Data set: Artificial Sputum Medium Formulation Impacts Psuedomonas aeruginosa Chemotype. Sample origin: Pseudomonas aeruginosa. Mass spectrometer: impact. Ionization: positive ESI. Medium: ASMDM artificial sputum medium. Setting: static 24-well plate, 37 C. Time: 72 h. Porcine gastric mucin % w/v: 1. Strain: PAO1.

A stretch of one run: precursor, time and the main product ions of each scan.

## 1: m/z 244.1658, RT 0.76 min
MAJOR (over 40%): m/z 127.0500
MODERATE (10 to 40%): m/z 110.0238, 120.0793, 145.0046
MINOR (up to 10%): m/z 81.0350, 82.0300, 91.0518, 98.9751, 103.0552, 105.0303, 109.0386, 111.0269, 112.0093, 121.0819, 128.0524, 144.0199, 144.0615, 159.0722, 161.0301, 163.0157, 164.1050, 166.0901, 167.9778, 182.9622, 183.0027, 201.1244, 213.1294, 244.1670

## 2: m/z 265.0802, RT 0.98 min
MAJOR (over 40%): m/z 145.0065
MODERATE (10 to 40%): m/z 146.0121, 147.0891, 163.0182
MINOR (up to 10%): m/z 84.0788, 102.9690, 103.0536, 132.0788, 136.0635, 145.9687, 146.0770, 149.0301, 150.0807, 159.9568, 179.9973, 181.0338, 182.0965, 183.0221, 185.0617, 191.0741, 245.1829

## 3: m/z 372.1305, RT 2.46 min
MAJOR (over 40%): m/z 210.0788, 211.0857
MODERATE (10 to 40%): m/z 212.0896, 223.0860, 372.1317
MINOR (up to 10%): m/z 70.0645, 84.0443, 87.0994, 98.0233, 110.0692, 116.0700, 120.0800, 129.1038, 136.0732, 137.0796, 182.0858, 183.0913, 197.0659, 211.1244, 213.0929, 224.0881, 239.0839, 252.0873, 258.1792, 290.1386, 298.1189, 357.1078, 370.1932

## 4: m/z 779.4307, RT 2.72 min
MAJOR (over 40%): m/z 213.1227, 454.2295, 567.3122, 779.4295
MODERATE (10 to 40%): m/z 211.1448, 341.1450, 426.2379, 539.3198, 540.3215, 568.3170
MINOR (up to 10%): m/z 116.0706, 183.1493, 200.1383, 227.1046, 326.2123, 340.1876, 341.2224, 437.2007, 455.2369, 456.2326, 522.2936, 549.3012, 550.2921, 551.2991, 569.3209, 647.3341, 664.3696, 665.3799

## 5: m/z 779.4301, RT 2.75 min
MAJOR (over 40%): m/z 213.1226, 454.2317, 567.3165, 779.4304
MODERATE (10 to 40%): m/z 211.1429, 341.1413, 426.2347, 455.2343, 539.3178, 568.3170
MINOR (up to 10%): m/z 183.1501, 199.1100, 227.1018, 228.1339, 268.1320, 322.1740, 326.2063, 341.2154, 409.2025, 438.2093, 456.2407, 522.2948, 540.3226, 550.2897, 551.2880, 569.3291, 664.3718, 665.3708

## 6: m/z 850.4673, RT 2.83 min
MAJOR (over 40%): m/z 213.1230, 454.2309, 638.3509, 639.3555
MODERATE (10 to 40%): m/z 227.1022, 341.1459, 358.1743, 426.2350, 455.2330, 508.2407, 525.2692, 610.3537, 621.3245, 666.3454, 850.4672
MINOR (up to 10%): m/z 70.0642, 214.1263, 326.2072, 342.1528, 412.1867, 427.2393, 437.2051, 497.2739, 526.2682, 622.3279, 640.3594, 667.3477, 735.3929

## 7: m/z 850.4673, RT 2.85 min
MAJOR (over 40%): m/z 213.1232, 341.1450, 454.2289, 638.3500
MODERATE (10 to 40%): m/z 426.2336, 455.2342, 508.2408, 525.2683, 639.3547, 666.3480, 667.3519, 850.4671
MINOR (up to 10%): m/z 70.0652, 199.1071, 214.1255, 227.1055, 299.1721, 326.2073, 358.1714, 412.1858, 526.2688, 551.2885, 610.3568, 611.3612, 621.3198, 622.3250, 640.3542, 735.4052

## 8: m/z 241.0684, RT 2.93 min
MAJOR (over 40%): m/z 98.9750
MODERATE (10 to 40%): m/z 116.9849, 158.9964
MINOR (up to 10%): m/z 84.0804, 86.0959, 98.0104, 99.9781, 102.9657, 104.9901, 111.9827, 121.0906, 130.0674, 138.9582, 139.0121, 140.0039, 158.0094, 160.9924, 163.1084, 166.0631, 176.0189, 180.9762, 181.9798, 182.0850, 191.0699, 196.0770, 198.9689, 223.0834, 224.0945

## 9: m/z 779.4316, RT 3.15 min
MAJOR (over 40%): m/z 213.1225, 454.2306, 539.3174, 567.3140, 779.4308
MODERATE (10 to 40%): m/z 211.1411, 227.1053, 340.1898, 341.1487, 426.2462, 437.2033, 455.2367, 540.3209, 568.3207
MINOR (up to 10%): m/z 116.0705, 279.2093, 325.1897, 342.1516, 405.2187, 427.2368, 456.2240, 506.2575, 522.2990, 541.3317, 550.2935, 551.2831, 636.3746, 666.3514

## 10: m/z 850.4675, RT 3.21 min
MAJOR (over 40%): m/z 213.1225, 454.2280, 525.2653, 638.3496
MODERATE (10 to 40%): m/z 214.1273, 341.1448, 358.1730, 426.2328, 455.2347, 508.2379, 526.2682, 621.3224, 639.3551, 666.3466, 667.3522, 850.4694
MINOR (up to 10%): m/z 116.0698, 199.1081, 200.1391, 227.1016, 326.2065, 342.1480, 412.2556, 427.2382, 610.3514, 611.3638, 640.3596, 735.4037

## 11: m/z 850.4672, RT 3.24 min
MAJOR (over 40%): m/z 213.1233, 454.2292, 638.3494
MODERATE (10 to 40%): m/z 214.1263, 341.1442, 342.1464, 358.1733, 426.2390, 455.2291, 525.2668, 610.3550, 639.3527, 640.3604, 666.3422, 850.4690
MINOR (up to 10%): m/z 70.0628, 116.0725, 227.1034, 385.1691, 437.2062, 497.2784, 498.2762, 508.2361, 526.2777, 621.3211, 622.3227, 735.4048, 736.4159

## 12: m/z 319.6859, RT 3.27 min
MAJOR (over 40%): m/z 144.0816
MODERATE (10 to 40%): m/z 116.0714, 129.1012, 139.0855, 145.0823, 154.0644, 171.0921, 181.0459, 185.0941, 236.1391, 264.1348, 300.1153
MINOR (up to 10%): m/z 64.9775, 98.9739, 136.0659, 142.9991, 143.0714, 155.0623, 166.0833, 180.0772, 182.0597, 199.0640, 213.0869, 219.1115, 223.0897, 226.1480, 237.1473, 241.0666

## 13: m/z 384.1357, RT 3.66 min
MAJOR (over 40%): m/z 211.0865, 223.0860
MODERATE (10 to 40%): m/z 224.0921, 366.1221, 384.1324
MINOR (up to 10%): m/z 107.0586, 125.0669, 157.0911, 157.9880, 166.0861, 187.0420, 199.1017, 211.0652, 212.0885, 216.0771, 221.0758, 223.0352, 225.0904, 227.0837, 252.0395, 253.0984, 267.1504, 277.1165, 283.9049, 311.1952, 315.1286, 350.1024, 367.1275

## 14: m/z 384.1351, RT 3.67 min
MAJOR (over 40%): m/z 211.0864, 223.0870
MODERATE (10 to 40%): m/z 224.0904, 366.1247, 384.1320
MINOR (up to 10%): m/z 70.0637, 86.0960, 99.0930, 104.9902, 110.0324, 121.0632, 143.0826, 146.0604, 174.0567, 180.0715, 192.0291, 212.0914, 213.0957, 215.0760, 221.0707, 225.0904, 227.1669, 253.9973, 264.1306, 289.0899, 298.1022, 351.0923, 367.1281

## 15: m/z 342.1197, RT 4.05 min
MAJOR (over 40%): m/z 210.0776, 211.0865, 342.1207
MODERATE (10 to 40%): m/z 203.0844, 212.0883, 252.0889, 298.0723
MINOR (up to 10%): m/z 88.0364, 110.0718, 136.0724, 136.1185, 160.9877, 161.0618, 179.0838, 181.0742, 182.0817, 182.9452, 183.0907, 193.9420, 197.0715, 204.1178, 210.1151, 211.1150, 224.1035, 231.9892, 255.0544, 277.0879, 299.0316

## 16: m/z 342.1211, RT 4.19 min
MAJOR (over 40%): m/z 210.0779, 211.0860, 342.1212
MODERATE (10 to 40%): m/z 182.0835, 203.0851, 212.0880, 327.0998
MINOR (up to 10%): m/z 87.0467, 123.0803, 126.1260, 138.0893, 159.0583, 160.0406, 195.0911, 196.0595, 208.9462, 213.0652, 213.0996, 216.0516, 223.0823, 224.0733, 225.0818, 229.2307, 252.0758, 254.0752, 257.0145, 313.9140, 325.1138

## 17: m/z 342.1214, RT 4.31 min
MAJOR (over 40%): m/z 210.0778, 211.0857, 342.1217
MODERATE (10 to 40%): m/z 282.0797
MINOR (up to 10%): m/z 89.0259, 130.0636, 139.0771, 152.0271, 157.0965, 168.0655, 169.1039, 182.0859, 185.0936, 186.0503, 193.0969, 196.0644, 197.0705, 204.1339, 210.2226, 212.0916, 219.0221, 227.0663, 237.0379, 244.1900, 295.1791, 316.1207, 327.0993, 328.1104

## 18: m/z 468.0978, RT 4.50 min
MAJOR (over 40%): m/z 247.0472
MODERATE (10 to 40%): m/z 207.0552, 253.0441
MINOR (up to 10%): m/z 86.0958, 136.0440, 140.1165, 146.0539, 195.0704, 203.1049, 211.0861, 219.0231, 225.0639, 226.1422, 236.1102, 237.0299, 240.0817, 241.1293, 244.0387, 248.0509, 249.8834, 251.0347, 263.0152, 265.0614, 266.1265, 273.1943, 276.1137, 300.0370, 390.1705

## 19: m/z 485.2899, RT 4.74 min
MAJOR (over 40%): m/z 337.2538, 412.2850
MODERATE (10 to 40%): m/z 158.0808, 199.1517, 209.1319, 227.1429, 319.2412, 338.2561, 413.2872, 430.2961, 470.2883
MINOR (up to 10%): m/z 76.0388, 107.0871, 133.0999, 159.0859, 171.1149, 185.0964, 211.0856, 211.1474, 213.1640, 227.1809, 228.1460, 228.1839, 229.1580, 241.1963, 295.2429, 414.2918, 456.2485

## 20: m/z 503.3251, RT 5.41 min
MAJOR (over 40%): m/z 244.1684, 260.1634
MODERATE (10 to 40%): m/z 245.1717, 261.1669
MINOR (up to 10%): m/z 159.0679, 242.1533, 243.1569, 246.1742

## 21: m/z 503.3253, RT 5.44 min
MAJOR (over 40%): m/z 244.1687, 260.1637
MODERATE (10 to 40%): m/z 245.1720, 261.1671
MINOR (up to 10%): m/z 159.0684, 242.1535, 246.1769, 262.1697

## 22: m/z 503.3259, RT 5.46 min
MAJOR (over 40%): m/z 244.1687, 260.1637
MODERATE (10 to 40%): m/z 245.1720, 261.1667
MINOR (up to 10%): m/z 210.0770, 242.1528, 246.1780, 262.1693, 449.2422

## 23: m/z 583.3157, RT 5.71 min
MAJOR (over 40%): m/z 270.1850
MODERATE (10 to 40%): m/z 268.0968, 271.1886
MINOR (up to 10%): m/z 260.1626, 268.1733, 269.0999, 272.1924, 314.1384, 336.1212

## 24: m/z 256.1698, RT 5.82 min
MAJOR (over 40%): m/z 159.0676, 172.0749, 186.0543, 256.1692
MODERATE (10 to 40%): m/z 146.0602, 173.0834, 174.0556, 175.0628, 184.0754, 185.0821, 186.0904, 188.0702
MINOR (up to 10%): m/z 130.0641, 132.0439, 132.9575, 142.9532, 144.0801, 145.0536, 147.0711, 158.0613, 160.0730, 168.0811, 189.0777, 198.0918, 200.0723, 201.0771, 202.0854, 214.1163

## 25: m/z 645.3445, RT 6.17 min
MAJOR (over 40%): m/z 645.3444
MODERATE (10 to 40%): m/z 183.1002, 184.0745, 315.1079, 353.2285, 354.2361, 475.2198, 500.2932
MINOR (up to 10%): m/z 89.0594, 169.0469, 224.0968, 240.2676, 260.1691, 302.0810, 302.9436, 326.1107, 351.1780, 353.1521, 354.2088, 378.2755, 394.2494, 400.2707, 499.2920, 505.2848, 531.3215, 564.8578, 577.5376, 631.3699

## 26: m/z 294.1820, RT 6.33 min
MAJOR (over 40%): m/z 159.0669, 172.0751, 173.0830, 184.0739, 294.1841
MODERATE (10 to 40%): m/z 130.0670, 160.0732, 183.0652, 185.0816, 186.0891, 198.0879, 210.0869
MINOR (up to 10%): m/z 67.0587, 107.0467, 112.9912, 121.0992, 123.0838, 149.0585, 153.0576, 160.0406, 163.1120, 174.0879, 252.0507, 255.1925, 258.1455, 268.1669, 276.1607, 279.1148

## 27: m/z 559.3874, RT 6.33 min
MAJOR (over 40%): m/z 272.2001, 288.1949
MODERATE (10 to 40%): m/z 270.1844, 273.2037, 289.1992
MINOR (up to 10%): m/z 271.1873, 274.2098, 290.2020, 292.1665, 294.1810

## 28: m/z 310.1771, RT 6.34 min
MAJOR (over 40%): m/z 186.0547
MODERATE (10 to 40%): m/z 144.0416, 158.0589, 159.0662, 184.0754, 196.0772, 200.1071, 293.2084
MINOR (up to 10%): m/z 91.0517, 93.0681, 104.0466, 115.0524, 137.1304, 156.0816, 169.1239, 175.0655, 183.0667, 185.0851, 198.0931, 199.0981, 200.0714, 201.0817, 210.0992, 211.0994, 212.1094, 214.0907, 240.0989, 284.1697

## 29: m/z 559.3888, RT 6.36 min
MAJOR (over 40%): m/z 270.1862, 272.2005, 288.1948, 292.1667
MODERATE (10 to 40%): m/z 271.1878, 273.2042, 289.1993, 294.1824
MINOR (up to 10%): m/z 147.1080, 236.0956, 272.1000, 272.1339, 274.2018, 286.1816, 287.1854, 287.2078, 291.1166, 293.1702, 293.2039, 295.1898, 308.0893, 323.1646, 337.1104, 385.2025, 410.0495, 422.3149, 451.7767, 525.8917

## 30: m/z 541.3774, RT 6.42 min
MAJOR (over 40%): m/z 270.1838, 272.1997
MODERATE (10 to 40%): m/z 184.0717, 271.1892, 273.2042, 483.2484
MINOR (up to 10%): m/z 104.1062, 116.0471, 127.0574, 157.1022, 185.0933, 199.0240, 211.0848, 232.0661, 232.1344, 245.1355, 260.1687, 268.1692, 272.0970, 273.2596, 274.1443, 282.2773, 284.1619, 293.1102, 323.2218, 478.3350, 479.3251, 484.2525

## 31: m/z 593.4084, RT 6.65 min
MAJOR (over 40%): m/z 296.2001, 298.2154
MODERATE (10 to 40%): m/z 297.2035, 299.2200
MINOR (up to 10%): m/z 185.0828, 300.2234

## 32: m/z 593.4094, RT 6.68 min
MAJOR (over 40%): m/z 298.2162
MODERATE (10 to 40%): m/z 296.2010, 299.2198
MINOR (up to 10%): m/z 185.0827, 297.2041, 300.2270

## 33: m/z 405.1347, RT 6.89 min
MAJOR (over 40%): m/z 209.0703
MODERATE (10 to 40%): m/z 197.0702, 210.0748
MINOR (up to 10%): m/z 83.0856, 85.0285, 98.9809, 132.1058, 159.1137, 163.0134, 168.0694, 174.9906, 182.0818, 182.9942, 194.0077, 198.0774, 212.0950, 235.0567, 250.1426, 259.0272, 260.1679, 270.1066, 271.1844, 281.1174, 335.1631, 359.1288, 387.1233, 403.2776, 405.1334

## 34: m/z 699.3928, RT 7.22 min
MAJOR (over 40%): m/z 699.3951
MODERATE (10 to 40%): m/z 184.0722, 315.1053, 407.2778
MINOR (up to 10%): m/z 125.0004, 128.9584, 153.1284, 169.0474, 171.1430, 190.1572, 197.1303, 211.1303, 237.1453, 253.0695, 260.1627, 298.2246, 300.2304, 314.2098, 316.1093, 333.1140, 406.2688, 408.2802, 487.2563, 503.2442, 504.2625, 529.2628, 553.3350, 554.3434

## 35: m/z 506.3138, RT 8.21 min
MAJOR (over 40%): m/z 506.3108
MODERATE (10 to 40%): m/z 210.0792, 211.0856, 212.0944, 236.0934
MINOR (up to 10%): m/z 182.0807, 197.0683, 208.0566, 209.0690, 213.1006, 225.0639, 231.0913, 250.1056, 256.1008, 277.1294, 277.2184, 278.2157, 280.1619, 281.0957, 295.2248, 296.2339, 421.2141, 449.2412, 450.2505, 469.2796, 487.2981, 488.2958, 491.2876

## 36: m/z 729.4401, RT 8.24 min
MAJOR (over 40%): m/z 184.0726, 729.4382
MODERATE (10 to 40%): m/z 315.1039, 437.3222, 583.3850
MINOR (up to 10%): m/z 110.0702, 185.0734, 239.1616, 306.2806, 316.1104, 333.1137, 339.2932, 423.7913, 429.2598, 438.3296, 439.3299, 503.2339, 531.2772, 532.2820, 559.2972, 583.3284, 584.3843, 587.5441, 588.5381, 589.5181, 589.5510, 590.5554, 592.5372

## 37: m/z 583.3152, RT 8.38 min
MAJOR (over 40%): m/z 583.3162
MODERATE (10 to 40%): m/z 345.1609
MINOR (up to 10%): m/z 105.0691, 109.0994, 125.0199, 140.0757, 177.1110, 179.1111, 188.1088, 193.0795, 211.0271, 220.0590, 225.0689, 253.1455, 254.0420, 254.0974, 270.1837, 279.1148, 286.1803, 295.1516, 313.2796, 329.0623, 346.1716, 361.1640, 429.2894, 436.3316, 563.4735, 581.3623

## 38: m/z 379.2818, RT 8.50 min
MAJOR (over 40%): m/z 379.2814
MODERATE (10 to 40%): m/z 67.0525, 123.0561, 159.0759, 165.0504, 172.0782, 184.0748, 186.0889, 198.0950, 228.1359, 232.0723, 283.1847
MINOR (up to 10%): m/z 169.0814, 179.1051, 180.0671, 186.2202, 209.0763, 222.2180, 229.1398, 255.1605, 277.1747, 284.1988, 302.8177, 310.1791, 311.2113, 358.7386

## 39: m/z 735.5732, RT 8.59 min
MAJOR (over 40%): m/z 379.2809
MODERATE (10 to 40%): m/z 184.0724, 380.2841
MINOR (up to 10%): m/z 185.0752, 381.2874, 735.5783

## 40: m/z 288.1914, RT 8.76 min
MAJOR (over 40%): m/z 288.1916
MODERATE (10 to 40%): m/z 175.0606
MINOR (up to 10%): m/z 146.0610, 147.0646, 176.0662, 188.0661, 189.0737, 200.1053, 202.0855, 209.1468, 210.0776, 213.1273, 241.2419

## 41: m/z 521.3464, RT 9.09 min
MAJOR (over 40%): m/z 521.3477
MODERATE (10 to 40%): m/z 181.0838, 210.0804, 351.2180, 352.2233, 379.2491, 519.2610
MINOR (up to 10%): m/z 81.0685, 97.1013, 137.0483, 141.1034, 183.0996, 209.0810, 211.0865, 236.0701, 260.1689, 277.1035, 305.1751, 307.1899, 313.2767, 323.1865, 361.2366, 363.2529, 380.2558, 407.2755, 455.3829, 501.3847, 519.3789

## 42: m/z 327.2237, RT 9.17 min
MAJOR (over 40%): m/z 186.2201, 284.2964
MODERATE (10 to 40%): m/z 132.0811, 165.0993, 169.0859, 184.2062, 187.2187, 207.0440, 237.1176, 283.2840, 285.2953, 324.1858, 327.2279

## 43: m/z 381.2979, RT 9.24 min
MAJOR (over 40%): m/z 86.0963, 119.0486, 164.0695, 173.1387, 188.1136, 215.1321, 249.1137, 324.3286, 362.3056

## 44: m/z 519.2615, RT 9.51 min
MAJOR (over 40%): m/z 519.2599
MINOR (up to 10%): m/z 112.0377, 136.1168, 159.0384, 159.1218, 211.0886, 236.0947, 236.1321, 240.1522, 258.1541, 260.1634, 261.1698, 273.2549, 279.1129, 361.1432, 363.1697, 368.3264, 371.1960, 379.2833, 381.3342, 417.3265, 468.2715, 482.3510, 500.3138, 502.1649, 517.3032, 517.3693, 517.4392

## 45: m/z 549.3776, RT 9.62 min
MAJOR (over 40%): m/z 407.2776, 549.3760
MODERATE (10 to 40%): m/z 307.1847, 335.2221, 379.2489
MINOR (up to 10%): m/z 165.0536, 183.0627, 183.1037, 211.1327, 212.0905, 225.0751, 237.1466, 242.1556, 265.1758, 285.1898, 298.3464, 308.1903, 336.2294, 353.2287, 361.2384, 362.2678, 363.1736, 380.2477, 389.2680, 408.2804, 409.2826, 509.2896, 547.3760

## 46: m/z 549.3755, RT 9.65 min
MAJOR (over 40%): m/z 549.3766
MODERATE (10 to 40%): m/z 407.2771
MINOR (up to 10%): m/z 89.0573, 183.1014, 209.1151, 211.0912, 211.1317, 265.1728, 288.1962, 289.1985, 298.3481, 307.1870, 335.2178, 358.3482, 361.2338, 363.1719, 379.2488, 380.2388, 389.2716, 390.2686, 399.2292, 408.2817, 409.2926, 418.2713, 422.2637, 447.3011, 510.2800, 547.4165

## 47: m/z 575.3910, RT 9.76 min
MAJOR (over 40%): m/z 575.3912
MODERATE (10 to 40%): m/z 335.2210, 405.2603, 433.2908
MINOR (up to 10%): m/z 93.0727, 123.0435, 166.0896, 193.1193, 210.0800, 263.1562, 294.1323, 329.1796, 336.2346, 351.2075, 353.2305, 387.2508, 388.2569, 389.2386, 389.2668, 406.2653, 407.2732, 415.2810, 416.2882, 433.1442, 434.2993, 519.2668, 532.4103, 573.3862

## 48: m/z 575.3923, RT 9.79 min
MAJOR (over 40%): m/z 575.3911
MODERATE (10 to 40%): m/z 335.2205, 405.2601, 433.2920
MINOR (up to 10%): m/z 93.0697, 101.0701, 105.0675, 165.0886, 183.0976, 211.1316, 219.1588, 263.1625, 264.1650, 288.2000, 336.2222, 353.2326, 354.2254, 361.2341, 379.2352, 387.2513, 388.2508, 406.2646, 415.2883, 434.2997, 436.9694, 519.2594, 537.3220, 573.3898

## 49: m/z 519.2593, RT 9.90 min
MAJOR (over 40%): m/z 240.1375, 519.2579
MODERATE (10 to 40%): m/z 241.1407, 260.1613
MINOR (up to 10%): m/z 107.0841, 128.1065, 148.0715, 149.0250, 156.1068, 159.1152, 161.1011, 183.0661, 184.0718, 185.0780, 197.0795, 198.0918, 225.0671, 258.1483, 258.1706, 261.1701, 282.1468, 419.3066, 449.3159, 501.3161, 503.3998, 504.2378, 517.3836, 517.4313

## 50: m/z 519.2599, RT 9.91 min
MAJOR (over 40%): m/z 240.1373, 519.2597
MODERATE (10 to 40%): m/z 241.1405
MINOR (up to 10%): m/z 119.0887, 136.0486, 174.0548, 183.0670, 184.0750, 185.0876, 193.0822, 198.0900, 207.0568, 214.0863, 225.0676, 242.1524, 258.1495, 260.1640, 261.1662, 276.2025, 288.2785, 291.1589, 363.1717, 365.3669, 389.2848, 423.0036, 423.2882, 501.3094, 517.3448

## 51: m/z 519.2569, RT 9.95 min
MAJOR (over 40%): m/z 519.2559
MODERATE (10 to 40%): m/z 240.1364
MINOR (up to 10%): m/z 117.0713, 130.0629, 183.0656, 184.0751, 197.0894, 227.0742, 241.1395, 242.1351, 242.1547, 258.1497, 260.1629, 261.1622, 266.1532, 270.3158, 291.1230, 318.1264, 321.1912, 333.2025, 363.1685, 420.2381, 422.3738, 469.2836, 475.2897, 481.2852, 487.2902, 517.3599
